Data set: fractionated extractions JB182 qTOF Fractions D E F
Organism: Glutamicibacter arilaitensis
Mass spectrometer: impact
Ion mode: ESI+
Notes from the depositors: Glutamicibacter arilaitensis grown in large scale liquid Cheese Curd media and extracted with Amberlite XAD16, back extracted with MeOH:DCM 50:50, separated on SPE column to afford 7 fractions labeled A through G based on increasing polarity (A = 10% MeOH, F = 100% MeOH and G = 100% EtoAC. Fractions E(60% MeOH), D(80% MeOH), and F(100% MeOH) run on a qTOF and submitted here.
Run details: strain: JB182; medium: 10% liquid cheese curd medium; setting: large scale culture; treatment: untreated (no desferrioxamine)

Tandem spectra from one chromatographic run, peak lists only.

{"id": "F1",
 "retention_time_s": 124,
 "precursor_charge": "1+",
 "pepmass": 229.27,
 "moz": [200.11, 200.69, 201.11, 212.22, 212.58],
 "y": [223, 207, 76, 999, 108]}

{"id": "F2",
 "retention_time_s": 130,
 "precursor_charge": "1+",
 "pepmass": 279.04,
 "moz": [200.95, 219.01, 219.88, 221.16, 235.16, 249.01, 251.87, 258.01, 259.20, 261.14],
 "y": [164, 999, 100, 99, 156, 180, 106, 141, 341, 281]}

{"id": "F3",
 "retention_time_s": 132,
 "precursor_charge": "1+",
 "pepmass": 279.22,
 "moz": [200.95, 202.93, 219.02, 221.06, 230.89, 246.88, 249.15, 258.99, 261.17, 262.08],
 "y": [148, 140, 999, 125, 75, 62, 136, 123, 202, 89]}

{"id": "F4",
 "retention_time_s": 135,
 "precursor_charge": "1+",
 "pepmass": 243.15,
 "moz": [200.97, 205.20, 206.06, 216.18, 223.04, 223.91, 225.00, 226.06, 236.95, 243.07],
 "y": [108, 100, 435, 203, 706, 555, 481, 235, 116, 999]}

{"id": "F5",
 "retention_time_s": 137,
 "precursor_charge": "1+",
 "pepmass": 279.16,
 "moz": [200.94, 204.96, 219.03, 221.02, 222.95, 237.10, 241.88, 259.07, 259.94, 262.42],
 "y": [204, 146, 999, 161, 81, 119, 75, 163, 77, 76]}

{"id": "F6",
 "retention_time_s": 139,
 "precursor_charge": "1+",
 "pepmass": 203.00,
 "moz": [200.80],
 "y": [999]}

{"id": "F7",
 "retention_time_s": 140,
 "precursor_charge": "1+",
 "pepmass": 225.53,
 "moz": [205.01, 206.00, 207.13, 209.01, 210.05, 213.43, 225.70],
 "y": [999, 209, 234, 640, 22, 110, 23]}

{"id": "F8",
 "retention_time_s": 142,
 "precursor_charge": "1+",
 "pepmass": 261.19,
 "moz": [213.28, 214.02, 216.11, 222.98, 233.12, 234.07, 241.03, 242.06, 243.06, 244.05],
 "y": [49, 81, 240, 90, 999, 113, 240, 906, 196, 51]}

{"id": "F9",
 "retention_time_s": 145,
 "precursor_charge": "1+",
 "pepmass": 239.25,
 "moz": [201.02, 207.05, 209.04, 210.01, 219.10, 220.00, 221.09, 222.04, 223.92, 229.09],
 "y": [67, 81, 999, 152, 307, 141, 273, 99, 49, 64]}

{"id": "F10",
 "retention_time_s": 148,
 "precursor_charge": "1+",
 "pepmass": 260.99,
 "moz": [201.06, 215.09, 216.07, 230.13, 233.10, 234.04, 240.91, 242.13, 243.15, 244.04],
 "y": [222, 296, 562, 198, 999, 220, 288, 789, 470, 185]}

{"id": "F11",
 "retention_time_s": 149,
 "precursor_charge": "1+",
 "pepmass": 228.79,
 "moz": [208.09, 208.99, 210.07, 211.11, 211.94, 212.89, 213.88, 215.05, 216.87, 218.95],
 "y": [72, 999, 272, 144, 181, 101, 46, 89, 98, 183]}

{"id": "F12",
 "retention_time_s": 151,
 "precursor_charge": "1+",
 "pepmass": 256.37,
 "moz": [208.94, 211.97, 219.13, 227.07, 227.89, 236.08, 237.05, 237.33, 238.93, 243.09],
 "y": [342, 418, 167, 271, 228, 999, 712, 167, 944, 149]}

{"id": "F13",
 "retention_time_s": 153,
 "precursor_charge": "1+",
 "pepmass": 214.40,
 "moz": [200.75, 202.07, 203.75, 209.90],
 "y": [100, 999, 127, 64]}

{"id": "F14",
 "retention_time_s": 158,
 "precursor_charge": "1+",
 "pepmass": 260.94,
 "moz": [213.86, 215.03, 217.95, 223.89, 224.37, 233.02, 241.01, 242.06, 242.97, 244.00],
 "y": [583, 491, 354, 438, 419, 377, 999, 984, 888, 792]}

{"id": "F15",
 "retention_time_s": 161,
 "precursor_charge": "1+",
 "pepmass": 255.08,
 "moz": [209.97, 217.10, 225.05, 235.00, 236.00, 237.09, 240.94, 242.97, 243.93, 244.93],
 "y": [154, 296, 376, 903, 551, 999, 403, 161, 419, 163]}

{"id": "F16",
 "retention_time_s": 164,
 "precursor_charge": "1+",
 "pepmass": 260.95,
 "moz": [200.97, 219.27, 224.16, 227.06, 231.22, 241.08, 242.01, 243.06, 244.06, 261.00],
 "y": [143, 167, 432, 271, 137, 999, 363, 235, 181, 134]}

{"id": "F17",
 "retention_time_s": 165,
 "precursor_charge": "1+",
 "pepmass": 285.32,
 "moz": [219.83, 222.85, 227.21, 239.05, 251.51, 265.17, 265.99, 267.04, 268.01, 285.15],
 "y": [247, 191, 177, 712, 127, 260, 371, 999, 273, 185]}

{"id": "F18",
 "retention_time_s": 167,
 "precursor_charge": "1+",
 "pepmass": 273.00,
 "moz": [227.00, 228.10, 230.12, 232.32, 235.07, 244.86, 250.92, 253.18, 253.91, 255.08],
 "y": [401, 420, 645, 488, 367, 568, 431, 516, 751, 999]}

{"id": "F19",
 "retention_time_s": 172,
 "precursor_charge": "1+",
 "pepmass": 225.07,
 "moz": [203.86, 205.06, 206.02, 207.10, 207.92, 208.99, 210.97, 217.04, 223.25, 224.83],
 "y": [112, 999, 246, 391, 330, 361, 501, 101, 127, 79]}

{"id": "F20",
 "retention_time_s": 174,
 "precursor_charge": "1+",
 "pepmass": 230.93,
 "moz": [200.95, 203.02, 209.06, 211.00, 212.06, 213.14, 213.87, 214.97, 219.09, 230.96],
 "y": [746, 125, 238, 954, 999, 538, 434, 175, 270, 285]}

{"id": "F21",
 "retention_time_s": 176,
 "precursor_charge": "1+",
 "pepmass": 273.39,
 "moz": [205.99, 212.98, 226.98, 240.22, 253.02, 254.07, 255.16, 256.05, 271.48, 273.04],
 "y": [303, 482, 518, 651, 460, 311, 999, 338, 277, 597]}

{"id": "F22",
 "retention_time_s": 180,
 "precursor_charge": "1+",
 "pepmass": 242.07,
 "moz": [212.71, 214.02, 215.01, 222.15, 223.11, 224.07, 225.10, 226.05, 227.99, 242.43],
 "y": [26, 999, 166, 25, 115, 43, 40, 38, 52, 31]}

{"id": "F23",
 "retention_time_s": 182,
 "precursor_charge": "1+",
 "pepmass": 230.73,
 "moz": [200.05, 201.14, 202.13, 211.02, 212.26, 213.01, 213.98, 214.32, 215.10, 221.12],
 "y": [668, 402, 90, 323, 229, 999, 491, 137, 142, 134]}

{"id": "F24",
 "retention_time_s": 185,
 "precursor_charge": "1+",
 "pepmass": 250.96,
 "moz": [202.96, 205.02, 206.94, 209.12, 212.95, 222.06, 231.13, 232.12, 233.16, 235.03],
 "y": [137, 49, 47, 72, 62, 83, 999, 125, 241, 67]}

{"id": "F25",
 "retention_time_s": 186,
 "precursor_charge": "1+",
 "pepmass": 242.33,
 "moz": [201.06, 205.11, 214.04, 215.56, 222.14, 223.11, 224.05, 225.03, 226.04, 231.02],
 "y": [103, 184, 122, 127, 272, 999, 321, 281, 242, 154]}

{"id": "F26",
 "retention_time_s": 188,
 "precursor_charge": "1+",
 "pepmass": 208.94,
 "moz": [206.80, 207.35, 209.20],
 "y": [92, 999, 176]}

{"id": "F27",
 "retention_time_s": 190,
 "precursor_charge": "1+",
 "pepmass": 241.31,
 "moz": [203.09, 209.13, 217.04, 221.10, 221.82, 223.10, 224.10, 229.00, 229.92, 231.03],
 "y": [448, 241, 387, 999, 164, 410, 814, 173, 345, 506]}

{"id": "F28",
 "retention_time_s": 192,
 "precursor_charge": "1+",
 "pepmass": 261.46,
 "moz": [212.12, 215.12, 218.19, 225.88, 233.05, 241.00, 242.92, 250.96, 258.14, 261.42],
 "y": [342, 373, 999, 452, 373, 339, 914, 771, 481, 331]}

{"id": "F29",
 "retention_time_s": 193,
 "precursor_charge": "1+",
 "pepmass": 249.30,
 "moz": [202.00, 203.04, 211.15, 213.07, 213.82, 216.86, 221.16, 229.00, 231.06, 231.37],
 "y": [70, 84, 121, 181, 64, 71, 121, 113, 999, 71]}

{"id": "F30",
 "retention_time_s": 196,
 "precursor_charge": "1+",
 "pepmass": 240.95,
 "moz": [203.13, 205.17, 206.97, 211.27, 221.16, 221.92, 223.08, 223.99, 228.92, 235.82],
 "y": [988, 202, 161, 118, 372, 110, 999, 451, 150, 107]}

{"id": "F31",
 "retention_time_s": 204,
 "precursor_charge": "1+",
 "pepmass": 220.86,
 "moz": [201.02, 202.17, 203.04, 204.02, 205.82, 207.91, 209.34, 210.07, 218.92, 221.14],
 "y": [465, 89, 999, 165, 232, 65, 26, 668, 94, 24]}

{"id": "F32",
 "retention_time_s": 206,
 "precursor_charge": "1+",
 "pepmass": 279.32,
 "moz": [200.15, 200.98, 203.07, 205.16, 217.02, 218.96, 235.13, 259.06, 260.21, 261.04],
 "y": [91, 539, 73, 99, 133, 999, 72, 402, 143, 175]}

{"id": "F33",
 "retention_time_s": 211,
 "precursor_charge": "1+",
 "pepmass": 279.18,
 "moz": [201.02, 203.07, 219.02, 220.03, 235.16, 258.23, 259.09, 259.66, 261.23, 261.96],
 "y": [385, 78, 999, 92, 71, 73, 298, 56, 186, 105]}

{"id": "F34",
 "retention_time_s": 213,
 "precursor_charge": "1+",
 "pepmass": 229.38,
 "moz": [200.07, 201.07, 201.96, 209.15, 209.85, 211.00, 212.10, 214.02, 215.16, 227.12],
 "y": [129, 125, 185, 999, 394, 719, 164, 108, 557, 165]}

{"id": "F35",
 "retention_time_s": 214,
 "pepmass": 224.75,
 "moz": [204.00, 205.08, 205.98, 206.97, 208.09, 208.96, 211.99, 215.02],
 "y": [111, 357, 82, 88, 999, 31, 28, 32]}

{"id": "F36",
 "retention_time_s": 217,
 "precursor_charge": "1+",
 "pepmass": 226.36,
 "moz": [207.09, 208.09, 209.13, 226.08],
 "y": [77, 999, 194, 209]}

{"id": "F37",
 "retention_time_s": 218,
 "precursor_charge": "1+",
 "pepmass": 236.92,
 "moz": [206.95, 209.04, 210.09, 217.05, 217.33, 219.04, 219.95, 223.13, 224.08, 236.66],
 "y": [59, 999, 144, 301, 52, 795, 35, 118, 64, 66]}

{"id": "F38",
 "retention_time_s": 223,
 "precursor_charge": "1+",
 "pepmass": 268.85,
 "moz": [203.01, 207.01, 208.98, 213.03, 223.14, 230.84, 237.01, 249.19, 250.13, 251.02],
 "y": [84, 87, 125, 65, 80, 80, 999, 228, 81, 271]}

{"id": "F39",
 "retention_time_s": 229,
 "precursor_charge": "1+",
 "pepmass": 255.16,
 "moz": [201.05, 209.15, 217.06, 219.11, 221.14, 225.10, 235.00, 235.35, 237.05, 238.12],
 "y": [97, 379, 735, 155, 342, 230, 999, 133, 566, 114]}

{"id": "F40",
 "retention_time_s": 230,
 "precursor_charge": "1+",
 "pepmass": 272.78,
 "moz": [203.06, 234.95, 237.12, 240.15, 244.62, 253.11, 253.91, 255.14, 258.16, 272.99],
 "y": [345, 505, 759, 612, 394, 999, 447, 919, 321, 774]}

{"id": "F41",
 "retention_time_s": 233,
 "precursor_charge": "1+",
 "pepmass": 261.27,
 "moz": [203.06, 208.86, 215.04, 216.93, 240.30, 241.07, 243.08, 246.96, 256.92, 259.66],
 "y": [311, 230, 378, 416, 372, 999, 319, 204, 194, 535]}

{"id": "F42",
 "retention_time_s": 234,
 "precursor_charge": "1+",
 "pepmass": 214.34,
 "moz": [200.10, 200.97, 201.26, 202.68, 204.07],
 "y": [999, 392, 94, 342, 158]}

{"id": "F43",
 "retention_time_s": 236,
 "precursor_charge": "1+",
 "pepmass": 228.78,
 "moz": [209.11, 210.24, 210.95, 211.22, 212.06, 212.96, 214.02, 216.93, 220.22, 226.80],
 "y": [999, 310, 929, 78, 79, 350, 79, 51, 105, 96]}

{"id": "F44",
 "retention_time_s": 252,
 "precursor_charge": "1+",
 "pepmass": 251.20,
 "moz": [203.12, 204.13, 205.22, 214.06, 221.99, 230.12, 231.09, 231.91, 233.12, 233.98],
 "y": [66, 43, 135, 42, 83, 51, 999, 77, 266, 56]}

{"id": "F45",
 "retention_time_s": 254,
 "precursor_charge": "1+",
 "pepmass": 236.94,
 "moz": [200.04, 201.22, 207.10, 209.04, 210.07, 217.13, 218.15, 219.12, 220.07, 234.90],
 "y": [78, 76, 72, 999, 308, 519, 158, 611, 80, 68]}

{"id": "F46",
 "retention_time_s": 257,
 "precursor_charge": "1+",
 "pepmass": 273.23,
 "moz": [200.99, 214.98, 226.94, 241.13, 242.91, 254.11, 255.03, 257.11, 262.29, 270.78],
 "y": [268, 238, 540, 442, 174, 833, 359, 999, 456, 205]}

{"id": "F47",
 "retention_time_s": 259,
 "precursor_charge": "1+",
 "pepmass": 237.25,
 "moz": [200.97, 207.03, 209.05, 209.92, 217.14, 217.95, 219.04, 220.17, 224.02, 226.02],
 "y": [133, 228, 999, 154, 426, 125, 686, 138, 81, 149]}

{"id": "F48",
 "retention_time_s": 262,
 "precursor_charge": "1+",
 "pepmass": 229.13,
 "moz": [200.16, 208.02, 209.13, 210.08, 212.21, 213.06, 216.66, 221.19, 227.14, 229.06],
 "y": [113, 64, 999, 41, 57, 59, 67, 80, 126, 117]}

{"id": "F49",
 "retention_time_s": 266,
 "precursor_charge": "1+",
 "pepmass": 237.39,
 "moz": [201.05, 203.12, 206.89, 209.08, 210.09, 217.04, 218.02, 219.07, 221.16, 234.92],
 "y": [77, 32, 58, 999, 123, 159, 175, 315, 66, 55]}

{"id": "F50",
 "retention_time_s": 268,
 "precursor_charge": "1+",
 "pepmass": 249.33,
 "moz": [204.95, 207.10, 213.18, 229.06, 229.92, 231.03, 232.05, 234.93, 236.08, 247.22],
 "y": [133, 84, 323, 313, 149, 999, 527, 120, 122, 88]}

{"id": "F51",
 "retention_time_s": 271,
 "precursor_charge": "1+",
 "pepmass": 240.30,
 "moz": [202.15, 203.17, 209.05, 210.02, 213.03, 220.00, 221.14, 221.66, 222.93, 225.00],
 "y": [75, 423, 129, 197, 347, 114, 537, 246, 999, 334]}

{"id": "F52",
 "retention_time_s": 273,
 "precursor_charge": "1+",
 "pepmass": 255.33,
 "moz": [212.21, 217.21, 219.15, 221.10, 225.00, 235.01, 235.99, 237.02, 238.99, 241.08],
 "y": [62, 193, 73, 241, 51, 489, 144, 999, 116, 151]}

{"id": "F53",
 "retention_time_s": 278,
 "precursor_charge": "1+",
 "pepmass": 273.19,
 "moz": [218.23, 225.06, 231.99, 237.31, 253.09, 253.94, 255.19, 256.09, 257.94, 273.13],
 "y": [347, 212, 479, 413, 991, 410, 999, 444, 322, 202]}

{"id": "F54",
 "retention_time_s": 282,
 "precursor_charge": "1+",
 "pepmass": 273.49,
 "moz": [202.95, 238.03, 240.11, 242.02, 254.17, 255.12, 256.98, 258.01, 260.74, 262.43],
 "y": [158, 97, 342, 137, 412, 999, 257, 92, 174, 271]}

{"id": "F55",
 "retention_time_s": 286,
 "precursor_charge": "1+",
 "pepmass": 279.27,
 "moz": [201.04, 219.03, 219.92, 220.96, 222.22, 235.10, 259.09, 260.90, 262.99, 264.83],
 "y": [64, 999, 120, 45, 39, 110, 108, 180, 41, 74]}

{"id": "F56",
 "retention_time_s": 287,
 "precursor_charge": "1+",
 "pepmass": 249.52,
 "moz": [203.01, 205.13, 213.04, 213.89, 228.57, 229.23, 231.11, 232.05, 234.96, 238.76],
 "y": [146, 119, 267, 130, 98, 106, 999, 110, 159, 124]}

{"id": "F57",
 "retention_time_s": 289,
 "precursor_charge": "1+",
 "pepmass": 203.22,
 "moz": [201.95],
 "y": [999]}

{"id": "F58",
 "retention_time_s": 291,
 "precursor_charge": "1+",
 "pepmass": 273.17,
 "moz": [211.32, 212.06, 212.98, 214.96, 223.25, 242.92, 252.87, 254.17, 255.10, 265.13],
 "y": [170, 101, 229, 287, 165, 119, 263, 228, 999, 263]}

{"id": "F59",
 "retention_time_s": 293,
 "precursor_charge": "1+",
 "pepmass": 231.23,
 "moz": [201.22, 203.07, 203.84, 205.43, 212.11, 213.03, 214.12, 214.92, 216.93, 221.03],
 "y": [418, 366, 279, 742, 774, 786, 415, 999, 316, 442]}

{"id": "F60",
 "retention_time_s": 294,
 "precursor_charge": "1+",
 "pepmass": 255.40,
 "moz": [202.06, 207.06, 217.05, 218.16, 219.29, 221.03, 235.07, 236.38, 237.04, 244.35],
 "y": [148, 224, 250, 143, 256, 406, 581, 155, 999, 165]}
